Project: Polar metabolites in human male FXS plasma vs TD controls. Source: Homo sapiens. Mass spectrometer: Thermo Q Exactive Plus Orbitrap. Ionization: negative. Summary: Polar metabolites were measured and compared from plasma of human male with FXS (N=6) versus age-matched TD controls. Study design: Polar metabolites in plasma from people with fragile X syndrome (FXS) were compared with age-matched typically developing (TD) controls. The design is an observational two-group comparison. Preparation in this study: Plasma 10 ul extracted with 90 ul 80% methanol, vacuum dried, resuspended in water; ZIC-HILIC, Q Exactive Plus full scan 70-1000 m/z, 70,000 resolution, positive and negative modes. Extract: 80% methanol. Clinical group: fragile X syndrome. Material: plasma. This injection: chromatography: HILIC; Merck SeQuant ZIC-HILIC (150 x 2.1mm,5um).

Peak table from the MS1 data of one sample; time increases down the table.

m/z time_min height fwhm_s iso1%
91.029 10.74 7.2e5 25 -
134.035 10.74 6.3e5 22 -
163.062 10.74 6.2e5 33 -
118.040 10.74 6.1e5 45 -
92.024 10.74 6.1e5 22 -
82.028 10.74 5.8e5 22 -
157.051 10.74 5.6e5 19 -
136.051 10.74 5.4e5 22 -
133.051 10.74 5.4e5 6 -
159.067 10.74 5.2e5 7 -
186.078 10.74 4.6e5 6 -
108.019 10.74 4.4e5 19 -
150.066 10.74 4.2e5 7 -
189.077 10.74 3.9e5 9 -
107.024 10.74 3.9e5 20 -
124.050 10.74 3.7e5 20 -
175.062 10.74 3.7e5 19 -
110.035 10.74 3.4e5 20 -
91.021 10.74 3.3e5 147 -
162.066 10.74 3.2e5 7 -
119.024 10.74 2.7e5 6 -
187.062 10.74 2.7e5 19 -
202.073 10.74 2.7e5 23 -
172.062 10.74 2.5e5 33 -
160.051 10.74 2.4e5 23 -
144.056 10.74 2.4e5 36 -
198.078 10.74 2.3e5 33 -
158.046 10.74 1.9e5 6 -
116.024 10.74 1.9e5 35 -
173.082 10.74 1.9e5 25 -
210.078 10.74 1.7e5 43 -
214.073 10.74 1.7e5 42 -
228.089 10.74 1.7e5 10 -
213.089 10.74 1.6e5 42 -
135.055 10.74 1.6e5 46 -
150.030 10.74 1.6e5 20 -
135.030 10.74 1.5e5 7 -
123.019 10.74 1.5e5 45 -
166.061 10.74 1.5e5 6 -
164.046 10.74 1.5e5 7 -
